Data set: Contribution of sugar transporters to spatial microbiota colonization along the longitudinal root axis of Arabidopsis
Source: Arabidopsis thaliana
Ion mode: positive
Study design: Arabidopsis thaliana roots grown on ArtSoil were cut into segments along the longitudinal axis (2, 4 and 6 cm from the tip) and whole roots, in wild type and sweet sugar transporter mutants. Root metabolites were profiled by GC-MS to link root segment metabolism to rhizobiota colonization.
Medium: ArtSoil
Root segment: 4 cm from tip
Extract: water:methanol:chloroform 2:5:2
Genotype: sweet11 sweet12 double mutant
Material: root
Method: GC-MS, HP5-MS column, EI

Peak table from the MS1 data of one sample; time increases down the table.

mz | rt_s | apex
203.0 | 1447 | 1.4e3
158.0 | 1461 | 1.4e3
430.0 | 1462 | 1.5e3
223.0 | 1462 | 1.5e3
295.1 | 1462 | 2.4e3
369.1 | 1462 | 1.3e3
429.1 | 1462 | 3.3e3
221.0 | 1463 | 6.1e3
431.0 | 1464 | 1.3e3
484.4 | 1465 | 1.2e3
106.0 | 1466 | 1.4e3
329.0 | 1477 | 1.8e3
369.1 | 1480 | 3.1e3
505.1 | 1480 | 1.3e3
429.1 | 1480 | 1.0e4
504.1 | 1480 | 2.0e3
145.0 | 1480 | 1.5e3
295.1 | 1481 | 6.6e3
503.1 | 1481 | 3.5e3
431.0 | 1481 | 3.1e3
361.1 | 1481 | 2.2e3
400.9 | 1481 | 1.7e3
415.0 | 1481 | 2.2e3
206.0 | 1481 | 1.4e3
156.0 | 1482 | 1.8e3
315.0 | 1492 | 1.2e3
219.1 | 1497 | 5.3e3
83.0 | 1497 | 2.4e3
141.0 | 1497 | 1.3e3
179.1 | 1497 | 4.5e3
236.0 | 1497 | 4.4e3
488.4 | 1497 | 2.3e3
237.0 | 1497 | 2.1e3
97.0 | 1497 | 3.5e3
238.1 | 1497 | 2.5e3
84.0 | 1497 | 1.5e3
99.0 | 1498 | 1.3e3
97.0 | 1512 | 2.4e3
197.0 | 1523 | 1.4e3
87.0 | 1535 | 1.4e3
342.0 | 1540 | 1.3e3
156.2 | 1541 | 1.4e3
111.1 | 1542 | 1.4e3
97.0 | 1543 | 2.3e3
357.1 | 1550 | 2.2e3
221.1 | 1550 | 1.2e4
430.1 | 1550 | 3.1e3
223.0 | 1550 | 2.4e3
431.1 | 1550 | 2.0e3
415.0 | 1550 | 1.9e3
297.1 | 1550 | 1.4e3
429.1 | 1550 | 6.2e3
342.0 | 1550 | 2.1e3
355.1 | 1551 | 1.0e4
295.1 | 1551 | 3.9e3
503.1 | 1551 | 2.5e3
369.1 | 1551 | 2.2e3
296.0 | 1551 | 1.3e3
222.0 | 1551 | 2.9e3
95.0 | 1554 | 1.8e3
206.0 | 1556 | 1.6e3
316.2 | 1556 | 7.0e3
97.0 | 1557 | 2.3e3
175.1 | 1557 | 3.4e3
67.0 | 1561 | 1.9e3
67.0 | 1566 | 1.8e3
156.0 | 1568 | 2.0e3
179.0 | 1581 | 1.7e3
206.0 | 1581 | 1.3e3
97.0 | 1584 | 2.4e3
86.9 | 1584 | 1.3e3
206.0 | 1585 | 1.4e3
361.1 | 1585 | 2.1e3
397.3 | 1586 | 2.5e3
67.0 | 1586 | 1.7e3
204.1 | 1587 | 7.1e3
206.0 | 1588 | 1.3e3
97.0 | 1592 | 2.9e3
219.0 | 1593 | 2.1e3
183.1 | 1601 | 1.8e3
